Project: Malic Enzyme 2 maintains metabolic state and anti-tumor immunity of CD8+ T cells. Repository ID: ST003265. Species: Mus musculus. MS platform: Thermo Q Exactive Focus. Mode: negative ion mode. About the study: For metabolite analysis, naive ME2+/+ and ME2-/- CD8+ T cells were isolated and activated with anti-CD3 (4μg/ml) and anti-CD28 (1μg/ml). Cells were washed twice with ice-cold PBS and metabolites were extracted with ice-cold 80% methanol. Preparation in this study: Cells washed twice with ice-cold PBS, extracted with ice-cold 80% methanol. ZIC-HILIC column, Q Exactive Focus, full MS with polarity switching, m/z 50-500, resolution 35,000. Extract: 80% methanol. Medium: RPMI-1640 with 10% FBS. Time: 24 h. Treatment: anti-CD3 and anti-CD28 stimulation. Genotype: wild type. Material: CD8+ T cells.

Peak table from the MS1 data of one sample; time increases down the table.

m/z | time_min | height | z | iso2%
130.088 | 25.08 | 4.2e5 | - | -
396.866 | 25.08 | 3.3e5 | 1 | -
236.928 | 25.08 | 2.8e5 | - | -
474.843 | 25.08 | 2.8e5 | 1 | -
274.881 | 25.08 | 2.7e5 | - | -
192.902 | 25.08 | 2.7e5 | - | -
550.770 | 25.08 | 2.5e5 | 1 | -
330.937 | 25.08 | 2.1e5 | - | -
289.889 | 25.08 | 2.0e5 | - | -
218.954 | 25.08 | 2.0e5 | - | -
258.921 | 25.08 | 1.7e5 | - | -
273.894 | 25.08 | 1.6e5 | - | -
198.955 | 25.08 | 1.3e5 | - | -
334.939 | 25.10 | 1.8e6 | 1 | 15
293.891 | 25.10 | 1.4e6 | 1 | 9
233.925 | 25.10 | 1.2e6 | 1 | 7
155.947 | 25.10 | 1.1e6 | - | -
234.922 | 25.10 | 8.8e5 | - | -
156.944 | 25.10 | 7.0e5 | - | -
430.836 | 25.10 | 6.7e5 | 1 | 26
286.912 | 25.10 | 6.3e5 | - | -
314.928 | 25.10 | 5.1e5 | - | -
508.814 | 25.10 | 4.3e5 | 1 | 24
412.826 | 25.10 | 3.8e5 | 1 | 27
434.862 | 25.10 | 3.7e5 | 1 | -
392.851 | 25.10 | 3.6e5 | - | -
332.862 | 25.10 | 2.7e5 | - | -
316.928 | 25.10 | 2.4e5 | - | -
156.999 | 25.10 | 2.0e5 | - | -
136.937 | 25.10 | 1.9e5 | - | -
454.873 | 25.10 | 1.9e5 | - | -
401.089 | 25.10 | 1.7e5 | - | -
382.906 | 25.10 | 1.7e5 | - | -
158.951 | 25.10 | 1.6e5 | - | -
348.857 | 25.10 | 1.5e5 | - | -
364.890 | 25.10 | 1.5e5 | - | -
83.025 | 25.11 | 1.4e6 | - | -
95.980 | 25.11 | 1.1e6 | - | -
96.978 | 25.11 | 7.2e5 | - | -
311.902 | 25.11 | 6.2e5 | 1 | 13
394.906 | 25.11 | 6.1e5 | 1 | 21
244.961 | 25.11 | 5.3e5 | - | -
257.961 | 25.11 | 4.9e5 | - | -
304.928 | 25.11 | 3.6e5 | - | -
177.017 | 25.11 | 3.0e5 | - | -
288.909 | 25.11 | 2.6e5 | - | -
470.829 | 25.11 | 1.8e5 | - | -
352.859 | 25.11 | 1.7e5 | - | -
97.041 | 25.11 | 1.6e5 | - | -
214.914 | 25.11 | 1.5e5 | - | -
250.145 | 25.13 | 4.4e5 | - | -
374.895 | 25.13 | 4.4e5 | - | -
258.958 | 25.13 | 4.0e5 | - | -
227.005 | 25.13 | 3.7e5 | - | -
292.946 | 25.13 | 3.3e5 | - | -
174.947 | 25.13 | 3.0e5 | - | -
332.884 | 25.13 | 2.6e5 | - | -
156.002 | 25.13 | 2.5e5 | - | -
448.847 | 25.13 | 1.9e5 | - | -
392.906 | 25.13 | 1.5e5 | - | -
136.991 | 25.14 | 2.8e5 | - | -
314.874 | 25.14 | 2.6e5 | 1 | -
156.952 | 25.14 | 1.4e5 | - | -
109.041 | 25.16 | 4.4e5 | - | -
167.984 | 25.16 | 3.0e5 | - | -
184.995 | 25.16 | 1.9e5 | - | -
118.041 | 25.17 | 1.4e5 | - | -
172.143 | 25.19 | 1.7e5 | - | -
179.038 | 25.21 | 1.4e6 | - | -
156.005 | 25.21 | 1.3e5 | - | -
148.973 | 25.22 | 1.4e5 | - | -
172.963 | 25.24 | 1.7e5 | - | -
121.014 | 25.27 | 5.6e5 | - | -
907.439 | 25.27 | 1.8e5 | - | -
367.359 | 25.27 | 1.3e5 | - | -
391.289 | 25.28 | 2.0e5 | - | -
114.936 | 25.30 | 1.9e6 | - | -
674.184 | 25.30 | 1.3e5 | - | -
268.131 | 25.31 | 2.2e5 | - | -
171.139 | 25.33 | 1.1e6 | - | -
123.902 | 25.36 | 1.7e5 | - | -
328.959 | 25.36 | 1.3e5 | - | -
178.984 | 25.37 | 1.3e6 | - | -
295.228 | 25.37 | 1.6e5 | - | -
173.958 | 25.39 | 1.7e6 | - | -
269.213 | 25.39 | 2.6e5 | - | -
114.936 | 25.40 | 1.9e6 | - | -
132.057 | 25.42 | 3.9e5 | - | -
107.036 | 25.42 | 3.0e5 | - | -
105.046 | 25.42 | 1.9e5 | - | -
124.052 | 25.42 | 1.8e5 | - | -
354.867 | 25.42 | 1.3e5 | - | -
109.041 | 25.43 | 6.3e5 | - | -
91.030 | 25.43 | 5.5e5 | - | -
171.067 | 25.43 | 1.8e5 | - | -
159.067 | 25.43 | 1.6e5 | - | -
248.987 | 25.43 | 1.6e5 | - | -
123.057 | 25.43 | 1.4e5 | - | -
121.021 | 25.45 | 1.5e5 | - | -
277.145 | 25.45 | 1.4e5 | - | -
